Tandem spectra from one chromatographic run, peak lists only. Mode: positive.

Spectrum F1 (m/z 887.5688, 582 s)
high (33-100%) at m/z 887.569.
low (0-8%) at m/z 184.074, 383.278, 884.603, 885.612.

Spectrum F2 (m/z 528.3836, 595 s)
high (33-100%) at m/z 160.076, 528.383.
mid (8-33%) at m/z 161.079, 370.312, 472.319.
low (0-8%) at m/z 177.101, 364.272, 368.398, 396.362, 471.339, 473.323, 510.427.

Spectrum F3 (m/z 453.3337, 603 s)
high (33-100%) at m/z 187.037.
mid (8-33%) at m/z 166.122, 188.039, 453.332.
low (0-8%) at m/z 205.045, 270.319, 436.424, 450.391, 451.234.

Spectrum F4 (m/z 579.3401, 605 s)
high (33-100%) at m/z 521.382.
mid (8-33%) at m/z 80.948, 82.945, 127.113, 299.260, 313.273, 325.273, 339.291, 355.285, 377.267, 522.382, 543.475, 561.482, 563.495.

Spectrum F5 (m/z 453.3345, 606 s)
high (33-100%) at m/z 187.037.
mid (8-33%) at m/z 95.084, 137.134, 149.132, 180.139, 408.421.
low (0-8%) at m/z 93.071, 94.065, 109.092, 135.120, 166.122, 168.139, 451.236, 453.334.

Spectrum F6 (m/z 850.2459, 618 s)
high (33-100%) at m/z 355.070, 356.071, 371.103.
mid (8-33%) at m/z 223.065, 281.051, 285.010, 299.062, 341.016, 357.068, 359.027, 372.103, 373.096, 429.086, 430.090.

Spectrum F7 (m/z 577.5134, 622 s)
high (33-100%) at m/z 577.506.
mid (8-33%) at m/z 81.070, 95.086, 109.102, 239.239, 334.235, 561.479, 575.373, 575.444, 575.494.
low (0-8%) at m/z 123.042, 557.497, 562.482, 574.494.

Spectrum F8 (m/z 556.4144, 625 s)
high (33-100%) at m/z 556.414.
mid (8-33%) at m/z 123.040, 264.269, 500.350.
low (0-8%) at m/z 123.117, 193.085, 195.099, 252.269, 257.184, 282.280, 355.071.

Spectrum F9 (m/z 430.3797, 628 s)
high (33-100%) at m/z 165.092.
mid (8-33%) at m/z 164.082, 166.096, 191.106, 430.378.
low (0-8%) at m/z 137.096, 163.110, 205.125.

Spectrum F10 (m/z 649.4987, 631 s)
high (33-100%) at m/z 608.418, 647.486, 649.499.
mid (8-33%) at m/z 293.211, 321.238, 609.425.
low (0-8%) at m/z 265.178, 295.223, 559.434, 560.434, 561.455, 587.456, 610.426, 646.491.

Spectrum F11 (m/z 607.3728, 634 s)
high (33-100%) at m/z 549.412, 550.417.
mid (8-33%) at m/z 80.948, 82.946, 299.223, 355.285, 439.377, 551.417.
low (0-8%) at m/z 293.174, 300.221, 324.290, 461.361, 605.429, 605.484.

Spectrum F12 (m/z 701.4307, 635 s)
high (33-100%) at m/z 645.367, 646.369.
mid (8-33%) at m/z 647.374, 699.521.
low (0-8%) at m/z 228.150, 355.069, 575.432.

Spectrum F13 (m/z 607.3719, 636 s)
high (33-100%) at m/z 549.412.
mid (8-33%) at m/z 80.949, 82.945, 127.112, 250.251, 264.268, 271.190, 383.320, 536.437, 550.414, 605.420.
low (0-8%) at m/z 327.233, 327.284, 551.413.

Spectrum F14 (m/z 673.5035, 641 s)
high (33-100%) at m/z 673.498.
mid (8-33%) at m/z 291.192, 417.259, 535.433, 560.502, 585.450.
low (0-8%) at m/z 293.210, 319.222, 586.456, 587.464, 670.531, 671.493, 671.570, 671.602.

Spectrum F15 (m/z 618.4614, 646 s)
high (33-100%) at m/z 540.004, 549.448, 558.016, 560.497, 561.506, 615.572.
mid (8-33%) at m/z 80.950, 415.970, 476.002, 477.992, 495.446, 517.423, 563.427, 615.533.

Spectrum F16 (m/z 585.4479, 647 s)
high (33-100%) at m/z 585.448.
low (0-8%) at m/z 123.044, 181.083, 193.087, 209.117, 223.103, 529.387, 530.392, 531.325, 583.480.

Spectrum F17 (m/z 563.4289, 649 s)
high (33-100%) at m/z 262.254, 264.269.
mid (8-33%) at m/z 263.257, 265.271, 267.269, 280.263, 282.281, 310.313, 454.397, 560.518, 561.339, 561.396, 561.438, 561.509.

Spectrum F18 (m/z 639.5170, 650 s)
high (33-100%) at m/z 639.517.
low (0-8%) at m/z 195.096, 208.141, 283.265, 636.526, 636.591, 637.348, 637.393, 637.551.

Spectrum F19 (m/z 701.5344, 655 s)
high (33-100%) at m/z 701.532.
mid (8-33%) at m/z 293.210, 419.278, 699.515.
low (0-8%) at m/z 294.217, 319.226, 409.332, 410.339, 420.288, 563.472, 585.449, 613.478, 614.483, 698.563.

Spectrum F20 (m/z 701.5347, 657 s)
high (33-100%) at m/z 701.533.
mid (8-33%) at m/z 293.209.
low (0-8%) at m/z 135.118, 319.229, 355.072, 381.301, 383.314, 409.336, 419.270, 577.441, 613.482, 614.484, 698.572, 699.535.

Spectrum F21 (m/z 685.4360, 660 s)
high (33-100%) at m/z 685.435.

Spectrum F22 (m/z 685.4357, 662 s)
high (33-100%) at m/z 685.435.

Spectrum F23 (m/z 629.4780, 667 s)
high (33-100%) at m/z 629.476.
mid (8-33%) at m/z 327.257, 349.234, 355.068, 519.442, 563.468.
low (0-8%) at m/z 223.064, 225.046, 281.054, 299.063, 407.313, 429.295, 520.450, 541.429.

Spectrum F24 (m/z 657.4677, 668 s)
high (33-100%) at m/z 589.482.
mid (8-33%) at m/z 590.483, 603.460, 655.485.
low (0-8%) at m/z 81.069, 90.979, 155.146, 267.121, 353.266, 591.490, 604.467, 655.293, 655.352.

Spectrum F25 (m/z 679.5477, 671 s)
high (33-100%) at m/z 615.497, 676.519, 679.550.
mid (8-33%) at m/z 551.329, 607.395, 616.496, 676.585, 677.476, 677.535, 677.584.
low (0-8%) at m/z 495.262, 496.258, 544.439.

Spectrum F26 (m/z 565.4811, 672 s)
high (33-100%) at m/z 565.481.
mid (8-33%) at m/z 563.463.
low (0-8%) at m/z 123.044, 221.115, 267.269, 282.277, 282.315, 310.309, 505.348, 550.564, 562.400, 562.518, 563.329, 563.398.

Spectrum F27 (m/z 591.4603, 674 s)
high (33-100%) at m/z 589.479, 591.462.
mid (8-33%) at m/z 503.415, 588.547, 589.427.
low (0-8%) at m/z 155.141, 299.224, 310.312, 321.205, 327.247, 335.220, 397.328, 419.309, 589.339.

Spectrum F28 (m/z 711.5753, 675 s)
high (33-100%) at m/z 711.574.
low (0-8%) at m/z 158.966, 409.225, 577.480, 578.490, 579.515, 589.481, 590.486, 641.516, 642.523, 650.577, 655.496, 708.552, 709.161.

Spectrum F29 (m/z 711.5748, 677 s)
high (33-100%) at m/z 711.575.
mid (8-33%) at m/z 641.515.
low (0-8%) at m/z 142.949, 237.114, 577.478, 578.484, 589.484, 642.518, 649.495, 650.505, 651.575, 708.536, 709.374, 709.577.

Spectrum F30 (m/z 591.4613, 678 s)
high (33-100%) at m/z 591.464.
mid (8-33%) at m/z 481.424, 588.546, 589.411.
low (0-8%) at m/z 169.153, 183.176, 313.237, 327.257, 335.215, 369.304, 391.283, 503.406, 588.488, 589.556.

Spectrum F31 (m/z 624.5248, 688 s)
high (33-100%) at m/z 622.029, 624.526.
low (0-8%) at m/z 264.269, 339.292, 341.307, 393.968, 415.969, 475.991, 477.993, 540.006, 558.018.

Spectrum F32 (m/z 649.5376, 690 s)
high (33-100%) at m/z 649.538.
low (0-8%) at m/z 262.250, 383.315, 646.580, 647.423, 647.469, 647.517, 647.624.

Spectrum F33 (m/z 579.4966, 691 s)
high (33-100%) at m/z 579.498.
low (0-8%) at m/z 281.298, 282.281, 576.403, 577.376, 577.421, 577.472, 577.545.

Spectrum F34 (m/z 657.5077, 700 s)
high (33-100%) at m/z 591.495, 657.508.
mid (8-33%) at m/z 569.455, 592.500, 655.599.
low (0-8%) at m/z 123.040, 353.267, 355.290, 377.264, 407.320, 429.297, 547.468, 570.457.

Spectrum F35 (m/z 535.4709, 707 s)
high (33-100%) at m/z 282.277, 535.469.
mid (8-33%) at m/z 281.298, 533.369.
low (0-8%) at m/z 256.268, 283.285, 299.307, 309.277, 399.195, 459.379, 532.291, 533.317, 533.493.

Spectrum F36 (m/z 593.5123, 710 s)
high (33-100%) at m/z 593.512.
mid (8-33%) at m/z 310.311, 590.548, 591.498.
low (0-8%) at m/z 309.326, 311.310, 576.560, 590.427, 591.366, 591.408, 591.555.

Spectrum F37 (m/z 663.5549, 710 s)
high (33-100%) at m/z 663.553.
low (0-8%) at m/z 311.298, 378.343, 592.510, 593.492, 660.590, 661.486, 661.594.

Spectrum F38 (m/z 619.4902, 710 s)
high (33-100%) at m/z 477.990, 540.003, 616.587, 617.518, 619.492.
mid (8-33%) at m/z 125.992, 351.970, 393.970, 456.993, 476.001, 558.019, 617.440, 617.582.

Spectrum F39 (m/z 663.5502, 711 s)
high (33-100%) at m/z 663.554.
low (0-8%) at m/z 95.087, 311.296, 592.493, 593.502, 661.390, 661.465, 661.539.

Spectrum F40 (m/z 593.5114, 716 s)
high (33-100%) at m/z 593.512.
mid (8-33%) at m/z 310.312.
low (0-8%) at m/z 309.326, 311.316, 327.337, 328.347.

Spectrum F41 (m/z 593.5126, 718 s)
high (33-100%) at m/z 593.511.
mid (8-33%) at m/z 310.310.
low (0-8%) at m/z 309.328, 311.316, 312.326, 327.338, 328.342, 590.417, 590.538, 591.345, 591.398, 591.443.

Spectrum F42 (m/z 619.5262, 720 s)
high (33-100%) at m/z 616.584, 619.524.
mid (8-33%) at m/z 540.001, 617.589.
low (0-8%) at m/z 331.950, 363.157, 393.968, 413.971, 415.975, 475.988, 477.999, 558.015, 615.581, 616.436.

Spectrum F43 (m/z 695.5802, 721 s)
high (33-100%) at m/z 695.579.
low (0-8%) at m/z 295.154, 311.305, 631.511, 693.326, 693.412, 693.542, 693.606.

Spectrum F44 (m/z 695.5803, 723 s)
high (33-100%) at m/z 695.580.
low (0-8%) at m/z 311.293, 631.537, 632.530, 692.456, 693.462, 693.563.

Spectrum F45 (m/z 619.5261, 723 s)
high (33-100%) at m/z 619.526.
mid (8-33%) at m/z 540.008, 616.583.
low (0-8%) at m/z 253.107, 393.969, 415.966, 455.994, 475.983, 477.990, 558.018, 579.486, 617.375, 617.456, 617.585.

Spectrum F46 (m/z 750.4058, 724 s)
high (33-100%) at m/z 709.380, 710.384, 711.380.
mid (8-33%) at m/z 712.382.
low (0-8%) at m/z 713.387.

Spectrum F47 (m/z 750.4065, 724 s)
high (33-100%) at m/z 709.380, 710.383, 711.380.
mid (8-33%) at m/z 712.383.
low (0-8%) at m/z 713.383.

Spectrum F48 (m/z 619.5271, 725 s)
high (33-100%) at m/z 540.005, 616.578, 619.529.
mid (8-33%) at m/z 455.987, 476.002, 477.988, 558.017, 617.589.
low (0-8%) at m/z 216.927, 311.949, 331.953, 615.587, 617.425.

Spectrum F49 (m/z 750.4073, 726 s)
high (33-100%) at m/z 709.380, 710.384, 711.380.
mid (8-33%) at m/z 712.383.
low (0-8%) at m/z 713.385.

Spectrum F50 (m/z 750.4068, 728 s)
high (33-100%) at m/z 709.380, 710.384, 711.380.
mid (8-33%) at m/z 712.383.

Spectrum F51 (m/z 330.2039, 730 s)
high (33-100%) at m/z 124.087, 165.114, 207.125.
mid (8-33%) at m/z 83.060, 148.088, 166.098, 230.139.
low (0-8%) at m/z 107.060, 125.090, 149.090, 189.115, 190.098, 231.126, 240.270.

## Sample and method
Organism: Homo sapiens
Instrument: maXis
Preparation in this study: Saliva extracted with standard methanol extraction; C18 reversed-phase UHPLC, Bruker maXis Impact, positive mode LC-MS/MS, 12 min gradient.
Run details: material: saliva; extract: methanol; time: time point 4
Data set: SEED - Saliva Metabolomics
